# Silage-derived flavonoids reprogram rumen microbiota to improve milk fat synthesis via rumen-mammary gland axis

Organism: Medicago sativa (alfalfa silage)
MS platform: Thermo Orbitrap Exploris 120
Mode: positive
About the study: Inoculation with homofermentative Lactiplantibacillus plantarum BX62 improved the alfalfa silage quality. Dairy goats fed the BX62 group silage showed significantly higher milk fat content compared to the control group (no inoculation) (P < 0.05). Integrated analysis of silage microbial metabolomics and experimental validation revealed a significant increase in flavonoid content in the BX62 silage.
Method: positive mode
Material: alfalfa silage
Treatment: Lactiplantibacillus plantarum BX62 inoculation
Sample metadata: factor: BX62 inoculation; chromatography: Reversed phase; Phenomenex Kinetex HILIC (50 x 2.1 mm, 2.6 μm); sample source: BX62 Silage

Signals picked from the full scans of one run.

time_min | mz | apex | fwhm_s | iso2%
5.37 | 469.368 | 3.7e6 | 3 | -
5.37 | 585.487 | 3.2e6 | 4 | -
5.37 | 634.577 | 2.1e6 | 4 | -
5.37 | 594.512 | 2.0e6 | 4 | -
5.37 | 291.195 | 2.0e6 | 4 | -
5.37 | 73.923 | 1.8e6 | 3 | -
5.37 | 518.493 | 1.5e6 | 4 | -
5.37 | 872.808 | 1.5e6 | 3 | -
5.37 | 235.169 | 1.3e6 | 5 | -
5.38 | 860.667 | 4.2e6 | 3 | -
5.38 | 691.386 | 3.4e6 | 2 | -
5.38 | 550.469 | 2.4e6 | 3 | -
5.38 | 360.326 | 2.3e6 | 2 | -
5.38 | 505.427 | 2.0e6 | 5 | -
5.38 | 619.614 | 1.7e6 | 3 | -
5.38 | 522.438 | 1.7e6 | 2 | -
5.38 | 740.621 | 1.3e6 | 2 | -
5.39 | 377.305 | 5.6e6 | 3 | -
5.39 | 596.184 | 2.9e6 | 2 | -
5.39 | 595.177 | 2.6e6 | 2 | -
5.39 | 527.392 | 1.9e6 | 3 | -
5.39 | 457.331 | 1.7e6 | 8 | -
5.39 | 560.504 | 8.7e6 | 6 | -
5.39 | 607.529 | 5.9e6 | 4 | 9
5.39 | 365.341 | 3.2e6 | 3 | -
5.39 | 420.405 | 2.2e6 | 2 | -
5.39 | 756.558 | 1.9e6 | 7 | -
5.39 | 598.182 | 1.5e6 | 2 | -
5.40 | 816.640 | 6.4e6 | 2 | 17
5.40 | 578.514 | 6.3e6 | 4 | 7
5.40 | 549.452 | 3.5e6 | 3 | -
5.40 | 375.347 | 2.8e6 | 3 | -
5.40 | 386.342 | 2.6e6 | 3 | -
5.40 | 821.595 | 1.8e6 | 2 | -
5.40 | 503.337 | 1.8e6 | 14 | -
5.40 | 531.440 | 1.7e6 | 3 | -
5.40 | 799.613 | 1.7e6 | 3 | -
5.40 | 415.357 | 1.6e6 | 4 | -
5.40 | 319.299 | 1.3e6 | 2 | -
5.41 | 611.467 | 4.3e6 | 3 | -
5.41 | 777.422 | 2.4e6 | 3 | 16
5.41 | 328.285 | 1.7e6 | 4 | -
5.42 | 772.615 | 5.8e6 | 3 | 11
5.42 | 377.320 | 3.3e6 | 3 | -
5.42 | 411.362 | 2.5e6 | 8 | -
5.42 | 627.463 | 2.1e6 | 4 | -
5.42 | 613.483 | 2.0e6 | 4 | -
5.42 | 777.572 | 1.8e6 | 3 | -
5.42 | 755.586 | 1.7e6 | 3 | -
5.42 | 393.351 | 1.3e6 | 4 | -
5.42 | 75.040 | 1.3e6 | 2 | -
5.43 | 368.316 | 2.2e6 | 4 | -
5.43 | 523.436 | 1.6e6 | 4 | -
5.44 | 550.417 | 7.9e6 | 6 | -
5.44 | 728.588 | 6.4e6 | 3 | 12
5.44 | 351.268 | 6.2e6 | 3 | -
5.44 | 575.467 | 5.6e6 | 3 | -
5.44 | 473.318 | 2.4e6 | 3 | -
5.44 | 711.559 | 2.2e6 | 3 | -
5.44 | 75.040 | 2.1e6 | 2 | -
5.44 | 733.544 | 1.9e6 | 3 | -
5.44 | 805.489 | 1.3e6 | 3 | -
5.44 | 356.316 | 8.8e6 | 4 | -
5.44 | 73.707 | 2.0e6 | 2 | -
5.44 | 715.526 | 1.5e6 | 19 | -
5.44 | 756.623 | 1.3e6 | 2 | -
5.45 | 557.457 | 4.9e6 | 4 | -
5.46 | 556.532 | 2.3e6 | 3 | -
5.46 | 353.341 | 1.3e6 | 3 | -
5.46 | 684.562 | 5.7e6 | 2 | 11
5.46 | 428.316 | 4.4e6 | 4 | -
5.46 | 479.373 | 3.0e6 | 4 | -
5.46 | 689.515 | 2.4e6 | 4 | -
5.46 | 667.535 | 2.1e6 | 3 | -
5.46 | 712.596 | 1.4e6 | 3 | -
5.46 | 314.269 | 1.4e6 | 5 | -
5.47 | 596.526 | 4.3e6 | 3 | 7
5.47 | 625.318 | 2.9e6 | 3 | -
5.47 | 573.452 | 2.2e6 | 4 | -
5.48 | 475.378 | 4.1e6 | 3 | -
5.48 | 377.284 | 3.9e6 | 3 | -
5.48 | 740.523 | 1.3e6 | 4 | -
5.48 | 557.532 | 1.3e6 | 7 | -
5.49 | 623.509 | 2.0e6 | 3 | -
5.49 | 645.492 | 1.8e6 | 3 | -
5.49 | 415.357 | 1.4e6 | 3 | -
5.49 | 577.318 | 6.4e6 | 2 | 8
5.49 | 640.537 | 5.1e6 | 3 | 8
5.49 | 731.417 | 3.6e6 | 3 | -
5.49 | 661.541 | 2.0e6 | 4 | -
5.49 | 668.569 | 1.8e6 | 3 | -
5.50 | 555.514 | 8.3e6 | 5 | -
5.50 | 396.347 | 2.8e6 | 3 | -
5.50 | 714.509 | 1.5e6 | 6 | -
5.51 | 407.367 | 4.0e6 | 2 | -
5.51 | 419.316 | 2.3e6 | 5 | -
5.51 | 596.509 | 4.0e6 | 2 | 10
5.51 | 624.542 | 1.8e6 | 3 | 15
5.51 | 601.465 | 1.6e6 | 3 | -
5.52 | 817.454 | 2.3e6 | 4 | 17
